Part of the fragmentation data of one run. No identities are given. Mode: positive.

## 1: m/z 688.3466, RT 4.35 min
	116.0438 111
	183.1291 602
	211.1269 551
	268.0591 259
	326.1973 216
	335.1403 1000
	336.1448 232
	363.1371 561
	364.1401 137
	460.1932 134

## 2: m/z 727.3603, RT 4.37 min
	116.0441 120
	176.0169 109
	183.1289 355
	211.1259 581
	326.1961 200
	374.1534 1000
	375.1567 243
	402.1495 430
	403.1499 132
	499.2048 107

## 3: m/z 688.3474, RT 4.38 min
	116.0436 126
	183.1297 579
	211.1267 538
	268.0580 278
	326.1966 176
	335.1406 1000
	336.1441 227
	363.1365 526
	364.1403 129
	460.1917 113

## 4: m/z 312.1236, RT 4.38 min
	167.0392 527
	168.0417 60
	185.0513 1000
	186.0542 83
	195.0369 71
	213.0487 301
	248.1032 197
	266.1151 627
	267.1180 95
	312.1226 40

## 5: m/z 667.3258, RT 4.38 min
	213.0499 47
	264.0995 948
	265.1029 203
	292.0961 1000
	293.0990 193

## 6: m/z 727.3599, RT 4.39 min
	116.0456 112
	176.0160 141
	183.1301 257
	211.1272 507
	212.1282 122
	326.1962 195
	374.1528 1000
	375.1555 211
	402.1493 425
	403.1555 108

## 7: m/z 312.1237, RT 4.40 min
	167.0393 583
	168.0426 62
	185.0515 1000
	186.0541 128
	195.0372 72
	213.0484 260
	248.1030 129
	266.1148 505
	267.1177 70

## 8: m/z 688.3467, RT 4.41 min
	70.0314 129
	116.0437 165
	183.1298 500
	211.1271 471
	268.0595 306
	326.1985 139
	335.1411 1000
	336.1446 217
	363.1377 487
	460.1940 130

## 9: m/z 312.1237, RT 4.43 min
	130.9785 100
	148.9887 87
	167.0393 502
	185.0511 1000
	186.0540 128
	187.0055 67
	213.0481 339
	248.1046 164
	266.1163 520
	267.1179 101

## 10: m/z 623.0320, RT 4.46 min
	331.9445 112
	393.9635 219
	413.9703 136
	415.9657 123
	455.9822 198
	475.9892 203
	477.9848 387
	540.0032 1000
	558.0150 312
	623.0308 966

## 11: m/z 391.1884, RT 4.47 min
	195.0287 87
	211.0613 207
	318.1193 113
	335.1211 218
	359.1584 380
	360.1624 74
	374.1828 1000
	375.1894 204
	389.2122 244
	391.1886 981

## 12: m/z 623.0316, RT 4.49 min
	331.9448 111
	393.9643 207
	413.9707 132
	415.9663 137
	455.9844 189
	475.9903 217
	477.9856 365
	540.0046 972
	558.0148 320
	623.0319 1000

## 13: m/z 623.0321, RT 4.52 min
	393.9629 201
	413.9714 141
	415.9659 128
	455.9828 171
	475.9891 214
	477.9855 362
	540.0039 976
	541.0071 103
	558.0146 309
	623.0321 1000

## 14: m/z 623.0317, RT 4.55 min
	393.9643 181
	413.9705 125
	415.9671 126
	455.9822 187
	475.9899 179
	477.9855 362
	540.0038 1000
	541.0063 126
	558.0155 313
	623.0312 1000

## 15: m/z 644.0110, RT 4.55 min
	86.0680 95
	110.0446 58
	119.0593 54
	230.2329 46
	437.1878 1000
	438.1906 387
	641.2751 42
	644.0135 306

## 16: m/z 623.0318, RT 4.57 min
	393.9640 195
	413.9706 128
	415.9651 121
	455.9832 180
	475.9897 193
	477.9864 343
	540.0043 985
	541.0076 108
	558.0149 281
	623.0317 1000

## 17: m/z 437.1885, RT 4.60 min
	397.1739 1000
	398.1766 221
	399.1718 41
	415.1853 205
	416.1894 65
	437.1885 631

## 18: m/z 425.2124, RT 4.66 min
	130.9771 198
	148.9885 148
	167.0022 85
	167.0413 82
	185.0513 306
	213.0495 129
	248.1059 117
	266.1153 1000
	267.1186 221
	280.1324 338

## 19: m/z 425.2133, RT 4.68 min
	130.9768 258
	148.9892 218
	167.0023 78
	167.0402 102
	185.0505 260
	213.0480 236
	266.1150 1000
	267.1174 233
	280.1317 399
	281.1360 117

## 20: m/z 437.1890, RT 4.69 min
	129.0770 31
	130.9791 39
	148.9895 46
	188.9409 30
	211.1282 65
	299.2457 43
	303.1087 101
	437.1898 1000

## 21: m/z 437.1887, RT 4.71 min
	130.9788 41
	171.0423 37
	183.1336 41
	205.0200 31
	303.1093 116
	304.1143 55
	437.1886 1000

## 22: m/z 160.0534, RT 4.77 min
	82.9502 76
	92.9907 217
	115.0270 213
	117.0310 133
	130.0397 1000
	130.9754 119
	131.0458 96
	132.0563 371
	143.0504 244
	160.0528 254

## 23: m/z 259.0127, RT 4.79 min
	98.9457 85
	100.9647 78
	112.9638 112
	130.9761 1000
	148.9888 801
	166.9574 77
	167.0021 271
	184.9711 122
	202.9836 74
	223.0328 76

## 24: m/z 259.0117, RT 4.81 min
	98.9460 146
	100.9620 70
	112.9656 139
	130.9767 1000
	148.9885 785
	149.9921 53
	166.9555 123
	167.0011 571
	185.0100 49
	223.0329 81

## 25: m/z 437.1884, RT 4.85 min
	140.0435 51
	185.0527 87
	187.0083 56
	195.0393 53
	212.0643 121
	213.0488 122
	280.1331 1000
	281.1335 178
	308.1264 93
	437.1879 739

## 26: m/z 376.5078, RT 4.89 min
	130.9760 159
	148.9889 146
	166.9985 61
	223.0312 145
	255.2180 1000
	256.2219 125
	374.3154 98

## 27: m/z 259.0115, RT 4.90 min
	82.9494 53
	112.9625 65
	130.9763 1000
	131.9809 60
	148.9891 657
	166.9581 105
	167.0004 314
	184.9693 56
	202.9810 52
	223.0321 78

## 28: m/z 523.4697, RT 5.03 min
	124.9728 45
	130.9759 49
	184.0536 1000
	185.0598 74
	186.0544 42
	339.2822 44
	523.4674 155

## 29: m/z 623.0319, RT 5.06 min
	331.9444 109
	393.9636 246
	413.9706 137
	415.9661 148
	455.9823 220
	475.9899 209
	477.9852 388
	540.0040 1000
	558.0145 326
	623.0317 938

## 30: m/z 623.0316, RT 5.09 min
	331.9441 103
	393.9641 212
	413.9715 127
	415.9666 153
	455.9828 176
	475.9904 210
	477.9854 354
	540.0040 1000
	558.0158 316
	623.0314 977

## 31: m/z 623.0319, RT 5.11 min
	331.9445 146
	393.9633 234
	413.9702 137
	415.9672 128
	455.9832 212
	475.9899 215
	477.9860 375
	540.0041 1000
	558.0146 297
	623.0323 921

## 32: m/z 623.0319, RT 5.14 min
	331.9434 95
	393.9637 200
	413.9707 118
	415.9666 137
	455.9824 178
	475.9901 200
	477.9847 372
	540.0045 971
	558.0148 318
	623.0319 1000

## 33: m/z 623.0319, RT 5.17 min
	331.9447 126
	393.9632 250
	413.9720 159
	415.9664 133
	455.9831 195
	475.9893 263
	477.9857 396
	540.0039 1000
	558.0143 330
	623.0323 837

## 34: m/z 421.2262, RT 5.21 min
	130.9765 403
	146.9585 567
	148.9888 323
	167.0006 159
	203.0252 177
	221.0391 400
	321.1345 825
	322.1368 117
	419.1788 370
	421.2252 1000

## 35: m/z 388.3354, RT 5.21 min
	114.0636 200
	130.9768 118
	132.0773 729
	133.0798 83
	150.0869 76
	283.2519 1000
	284.2557 178
	285.2629 56
	388.3359 155

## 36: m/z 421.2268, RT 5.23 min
	130.9777 339
	141.0632 82
	146.9582 338
	148.9888 199
	167.0006 108
	221.0380 245
	321.1328 485
	322.1342 101
	419.1769 267
	421.2266 1000

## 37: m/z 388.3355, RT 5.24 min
	88.0440 72
	114.0649 113
	130.9753 117
	132.0776 776
	133.0815 131
	148.9868 56
	150.0882 60
	283.2510 1000
	284.2546 249
	388.3329 220

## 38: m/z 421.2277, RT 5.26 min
	98.9459 112
	112.9644 180
	118.9751 208
	130.9765 1000
	146.9613 235
	148.9888 601
	167.0016 169
	221.0377 141
	419.2701 129
	421.2228 285

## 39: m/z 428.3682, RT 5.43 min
	90.9481 46
	309.2682 1000
	310.2735 179
	324.3162 125
	428.3658 71

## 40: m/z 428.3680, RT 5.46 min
	109.0734 83
	135.0914 45
	165.0722 41
	309.2696 1000
	310.2702 129
	311.2783 56
	324.3168 97
	428.3688 133

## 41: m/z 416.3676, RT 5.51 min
	119.0592 49
	283.2505 348
	284.2548 43
	297.2676 1000
	298.2697 242
	299.2765 40
	416.3647 78

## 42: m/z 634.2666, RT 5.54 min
	204.0127 193
	311.2845 1000
	312.2862 156
	368.3446 144
	449.1799 75
	467.1967 75
	510.2811 300
	511.2808 65
	541.2396 52
	634.2652 258

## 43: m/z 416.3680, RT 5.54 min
	107.0569 44
	136.9088 49
	228.9597 67
	246.9724 50
	283.2500 807
	284.2559 162
	297.2666 1000
	298.2708 292
	416.3688 193

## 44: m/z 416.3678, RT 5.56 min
	228.9671 53
	283.2513 1000
	284.2545 275
	297.2688 775
	298.2712 231
	311.2797 59
	416.3660 132

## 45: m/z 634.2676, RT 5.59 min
	142.9154 71
	204.0153 201
	311.2838 1000
	312.2852 281
	368.3407 96
	369.3451 78
	445.4260 49
	510.2791 323
	511.2813 159
	634.2623 256

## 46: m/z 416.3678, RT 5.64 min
	114.0641 94
	132.0768 780
	133.0801 69
	150.0887 73
	283.2501 42
	311.2834 1000
	312.2870 239
	313.2899 48
	416.3650 315

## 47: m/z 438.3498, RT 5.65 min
	88.0481 34
	132.0772 510
	133.0794 45
	171.0381 33
	395.1577 728
	396.1609 155
	413.1657 38
	438.3497 1000

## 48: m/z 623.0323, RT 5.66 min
	331.9447 122
	393.9638 201
	413.9721 143
	415.9684 132
	455.9832 177
	475.9911 199
	477.9854 365
	540.0042 1000
	558.0146 330
	623.0321 898

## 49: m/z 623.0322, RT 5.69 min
	331.9438 102
	393.9641 226
	413.9706 145
	415.9669 130
	455.9828 151
	475.9900 213
	477.9849 346
	540.0040 1000
	558.0145 305
	623.0320 882

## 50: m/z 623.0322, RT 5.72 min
	331.9448 104
	393.9640 239
	413.9719 124
	415.9656 133
	455.9839 180
	475.9887 209
	477.9852 353
	540.0045 1000
	558.0153 290
	623.0307 898

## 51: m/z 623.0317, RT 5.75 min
	331.9446 111
	393.9634 218
	413.9712 152
	415.9673 113
	455.9852 183
	475.9884 214
	477.9858 347
	540.0039 981
	558.0157 298
	623.0317 1000

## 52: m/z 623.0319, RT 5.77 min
	331.9453 104
	393.9628 211
	413.9713 131
	415.9672 139
	455.9823 194
	475.9897 221
	477.9850 383
	540.0045 1000
	558.0147 316
	623.0320 986

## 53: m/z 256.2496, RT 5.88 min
	88.0452 122
	95.0538 22
	96.0597 16
	102.0630 110
	111.0517 17
	116.0804 44
	158.1316 45
	200.1829 16
	229.0448 18
	256.2495 1000

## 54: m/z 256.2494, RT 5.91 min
	81.0374 15
	83.0543 15
	88.0448 141
	102.0624 93
	116.0804 44
	130.0966 24
	144.1180 18
	186.1678 13
	200.1825 19
	256.2499 1000

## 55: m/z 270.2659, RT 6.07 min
	88.0452 78
	100.0480 42
	102.0623 149
	116.0806 54
	270.2651 1000

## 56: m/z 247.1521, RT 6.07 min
	83.0279 90
	107.0319 116
	120.0534 151
	124.0611 1000
	125.0596 61
	148.0639 259
	149.0640 55
	154.0520 169
	165.0916 133

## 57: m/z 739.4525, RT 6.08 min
	194.9863 61
	198.9565 832
	199.9586 52
	216.9687 89
	287.1814 62
	475.2403 67
	483.2375 96
	497.2200 85
	644.0128 131
	739.4515 1000

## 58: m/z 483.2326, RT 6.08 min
	142.9153 667
	228.2168 50
	481.2108 49
	481.2664 58
	481.3570 50
	483.2312 1000

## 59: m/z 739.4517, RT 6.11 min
	194.9850 91
	198.9562 886
	216.9723 67
	287.1790 86
	423.1779 50
	475.2386 91
	497.2272 121
	565.5193 68
	644.0115 135
	739.4515 1000

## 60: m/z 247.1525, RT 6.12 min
	83.0312 43
	107.0310 51
	120.0535 177
	124.0605 1000
	148.0630 335
	149.0696 43
	154.0507 109
	165.0906 179

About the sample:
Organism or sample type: Micrococcus sp.
Instrument: impact HD
Extract: SPE HLB, 100% MeOH elution
Setting: human skin isolate
Material: culture extract of skin isolate
Medium: TSB
Title: Human Skin Microbiome Isolates
